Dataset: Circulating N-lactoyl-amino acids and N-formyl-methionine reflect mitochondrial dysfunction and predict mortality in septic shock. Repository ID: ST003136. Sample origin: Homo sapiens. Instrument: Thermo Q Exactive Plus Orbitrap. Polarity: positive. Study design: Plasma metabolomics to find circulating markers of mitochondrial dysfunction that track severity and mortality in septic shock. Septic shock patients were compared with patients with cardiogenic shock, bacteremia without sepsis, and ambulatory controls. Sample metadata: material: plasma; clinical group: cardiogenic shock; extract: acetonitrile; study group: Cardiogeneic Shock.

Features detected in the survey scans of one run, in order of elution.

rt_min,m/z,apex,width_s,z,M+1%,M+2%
3.16,325.017,1.6e5,7,-,-,-
3.16,267.008,1.2e5,9,-,-,-
3.16,170.060,1.2e5,8,-,-,-
3.16,481.067,1.2e5,6,-,-,-
3.16,178.072,5.6e4,6,-,-,-
3.16,451.007,3.6e4,6,-,-,-
3.16,94.040,2.9e4,5,-,-,-
3.18,121.032,7.4e5,11,-,-,-
3.18,146.060,6.1e5,10,-,-,-
3.18,80.948,5.9e5,9,-,-,-
3.18,248.141,4.5e5,11,-,-,-
3.18,118.065,4.2e5,8,-,-,-
3.18,114.091,3.7e5,13,-,-,-
3.18,144.081,3.1e5,10,-,-,-
3.18,141.038,2.6e5,12,-,-,-
3.18,251.101,2.4e5,7,-,-,-
3.18,257.113,2.2e5,8,-,-,-
3.18,82.945,2.2e5,9,-,-,-
3.18,130.065,1.8e5,12,-,-,-
3.18,267.058,1.7e5,5,-,-,-
3.18,96.922,1.7e5,9,-,-,-
3.18,313.132,1.5e5,11,-,-,-
3.18,274.201,1.3e5,8,-,-,-
3.18,333.246,9.0e4,12,-,-,-
3.18,230.140,7.2e4,60,-,-,-
3.18,186.076,6.8e4,5,-,-,-
3.18,404.957,5.6e4,5,-,-,-
3.18,285.124,5.1e4,27,-,-,-
3.20,281.106,6.5e5,15,1,15,-
3.20,245.076,6.2e5,6,-,-,-
3.20,145.079,2.4e5,5,-,-,-
3.20,193.163,1.9e5,6,-,-,-
3.20,138.054,1.8e5,6,-,-,-
3.20,455.185,9.9e4,6,-,-,-
3.20,158.117,9.9e4,6,-,-,-
3.20,101.071,7.3e4,49,-,-,-
3.22,100.075,3.8e5,14,-,-,-
3.22,152.022,2.7e5,8,-,-,-
3.22,370.171,2.3e5,5,-,-,-
3.22,87.055,1.2e5,184,-,-,-
3.22,92.037,1.1e5,17,-,-,-
3.24,172.119,8.4e5,9,-,-,-
3.24,371.166,3.5e5,7,-,-,-
3.24,284.185,2.3e5,7,-,-,-
3.24,256.299,1.9e5,74,-,-,-
3.24,258.108,1.5e5,11,-,-,-
3.24,71.048,1.0e5,9,-,-,-
3.24,82.052,9.0e4,17,-,-,-
3.24,196.865,5.4e4,15,-,-,-
3.26,339.140,5.4e5,8,-,-,-
3.26,332.242,5.0e5,12,-,-,-
3.26,99.043,2.0e5,11,-,-,-
3.26,155.093,1.9e5,7,-,-,-
3.26,252.101,1.9e5,8,-,-,-
3.26,302.196,6.9e4,9,-,-,-
3.28,86.071,3.5e5,7,-,-,-
3.28,226.082,3.1e5,12,-,-,-
3.30,112.050,3.9e5,11,-,-,-
3.30,300.155,2.2e5,9,-,-,-
3.30,279.132,1.6e5,12,-,-,-
3.30,256.820,4.7e4,10,-,-,-
3.32,124.087,5.2e5,27,-,-,-
3.34,74.096,3.1e5,62,-,-,-
3.34,79.227,5.0e4,5,-,-,-
3.38,102.066,5.6e4,10,-,-,-
3.38,785.586,4.7e4,4,-,-,-
3.40,312.130,2.4e5,10,-,-,-
3.40,245.103,1.8e5,22,-,-,-
3.40,240.071,1.1e5,26,-,-,-
3.40,479.229,7.3e4,11,-,-,-
3.40,183.088,7.1e4,34,-,-,-
3.40,167.069,7.1e4,5,-,-,-
3.40,79.006,6.1e4,9,-,-,-
3.40,180.065,5.4e4,6,-,-,-
3.42,321.119,2.6e5,15,1,20,-
3.42,175.053,1.7e5,8,-,-,-
3.42,229.082,1.5e5,9,-,-,-
3.42,142.086,1.4e5,9,-,-,-
3.42,210.133,1.1e5,6,-,-,-
3.42,133.049,1.0e5,6,-,-,-
3.42,272.185,9.6e4,10,-,-,-
3.42,585.270,8.6e4,9,1,31,-
3.42,181.060,8.4e4,8,-,-,-
3.42,180.088,8.0e4,9,-,-,-
3.42,211.071,6.0e4,8,-,-,-
3.42,243.127,5.6e4,8,-,-,-
3.42,97.028,5.3e4,8,-,-,-
3.42,130.065,5.0e4,9,-,-,-
3.42,298.100,4.5e4,8,-,-,-
3.42,313.983,4.0e4,8,-,-,-
3.44,160.133,2.0e5,9,-,-,-
3.44,257.149,1.1e5,9,-,-,-
3.44,252.036,1.1e5,11,-,-,-
3.44,157.061,6.6e4,9,-,-,-
3.44,156.077,6.4e4,9,-,-,-
3.44,205.034,4.0e4,16,-,-,-
3.46,501.202,3.3e5,9,1,32,-
3.46,263.096,2.5e5,22,1,14,-
3.46,160.087,1.7e5,6,-,-,-
3.46,121.040,1.2e5,11,-,-,-
3.46,159.051,1.0e5,9,-,-,-
3.46,83.085,8.4e4,4,-,-,-
3.46,133.076,8.3e4,5,-,-,-
3.46,152.057,4.8e4,9,-,-,-
3.46,254.117,3.0e4,5,-,-,-
3.46,225.098,2.7e4,8,-,-,-
3.46,248.128,2.7e4,6,-,-,-
3.48,271.092,7.3e5,9,1,13,-
3.48,125.163,3.0e5,6,-,-,-
3.48,139.050,1.8e5,11,-,-,-
3.48,259.092,1.6e5,9,-,-,-
3.48,179.147,1.1e5,4,-,-,-
3.48,361.273,5.5e4,13,-,-,-
3.50,127.073,9.5e4,9,-,-,-
3.50,120.011,8.9e4,24,-,-,-
3.50,111.092,8.1e4,13,-,-,-
3.50,79.450,7.2e4,9,-,-,-
3.50,665.244,5.8e4,6,-,-,-
3.50,223.071,5.5e4,8,-,-,-
3.50,87.092,3.5e4,16,-,-,-
3.50,128.143,3.2e4,5,-,-,-
3.50,337.273,2.9e4,8,-,-,-
3.52,603.292,2.8e5,5,1,36,-
3.52,621.303,1.8e5,5,1,28,-
3.52,88.063,5.7e4,24,-,-,-
3.52,638.329,4.8e4,5,-,-,-
3.52,583.323,4.5e4,8,-,-,-
3.52,605.307,4.3e4,8,-,-,-
3.52,601.334,3.5e4,8,-,-,-
3.55,581.307,7.0e4,5,-,-,-
3.55,584.258,6.2e4,18,-,-,-
3.55,377.145,6.0e4,9,-,-,-
3.55,416.316,5.4e4,8,-,-,-
3.55,185.030,4.8e4,9,-,-,-
3.55,623.318,4.1e4,9,-,-,-
3.55,599.318,3.8e4,8,-,-,-
3.55,394.047,2.9e4,15,-,-,-
3.55,98.984,2.7e4,11,-,-,-
3.57,126.066,3.8e5,8,-,-,-
3.57,163.042,3.6e5,8,1,7,6
3.57,344.041,1.9e5,19,-,-,-
3.57,102.128,1.6e5,6,-,-,-
3.57,154.072,1.4e5,9,-,-,-
3.57,579.292,9.4e4,5,-,-,-
3.57,597.303,7.5e4,6,-,-,-
3.57,133.032,6.8e4,8,-,-,-
3.57,258.170,5.4e4,16,-,-,-
3.57,285.026,3.3e4,8,-,-,-
3.57,99.044,2.9e4,31,-,-,-
3.59,177.043,6.7e5,20,-,-,-
3.59,112.051,2.3e5,9,-,-,-
3.59,158.117,2.0e5,9,-,-,-
3.59,91.054,1.7e5,13,-,-,-
3.59,298.115,1.4e5,9,-,-,-
3.59,112.112,7.1e4,11,-,-,-
3.59,114.063,6.3e4,10,-,-,-
3.59,331.089,5.8e4,19,-,-,-
3.59,412.284,3.1e4,5,-,-,-
3.59,500.053,2.9e4,11,-,-,-
3.59,581.254,2.8e4,10,-,-,-
3.61,179.040,6.4e5,19,-,-,-
3.61,323.135,6.2e5,9,1,16,-
3.61,219.076,2.4e5,15,1,13,-
3.61,245.149,1.8e5,6,-,-,-
3.61,339.047,1.1e5,19,-,-,-
3.61,392.050,3.7e4,18,-,-,-
3.61,182.067,3.2e4,5,-,-,-
3.61,418.553,3.0e4,19,-,-,-
3.63,243.134,7.4e5,7,1,12,-
3.63,547.304,7.4e5,6,1,30,-
3.63,432.310,6.6e5,6,1,29,-
3.63,449.337,2.2e5,6,1,29,-
3.63,554.056,2.1e5,20,-,-,-
3.63,478.197,2.1e5,10,1,28,-
3.63,551.061,1.3e5,20,-,-,-
3.63,454.292,1.3e5,6,-,-,-
3.63,230.046,8.8e4,23,-,-,-
3.63,458.347,8.7e4,5,-,-,-
3.63,662.060,7.6e4,26,-,-,-
3.63,197.128,6.6e4,11,-,-,-
3.63,509.334,6.2e4,5,-,-,-
3.63,227.175,5.7e4,10,-,-,-
3.63,234.040,5.6e4,21,-,-,-
3.63,259.104,4.8e4,6,-,-,-
3.63,630.420,4.6e4,7,-,-,-
3.63,419.551,4.2e4,19,-,-,-
3.63,574.241,3.6e4,5,-,-,-
3.63,194.070,3.3e4,16,-,-,-
3.63,449.047,3.2e4,19,-,-,-
3.63,71.037,3.1e4,19,-,-,-
3.63,311.548,3.0e4,18,-,-,-
3.65,342.044,8.0e5,19,-,-,-
3.65,391.053,7.4e5,19,-,-,-
3.65,393.050,7.0e5,19,-,-,-
3.65,499.056,6.9e5,15,-,-,-
3.65,129.066,6.7e5,6,-,-,-
3.65,285.047,5.8e5,19,-,-,-
3.65,501.053,5.3e5,21,1,4,51
3.65,497.059,4.9e5,20,1,4,-
3.65,442.059,4.5e5,20,-,-,-
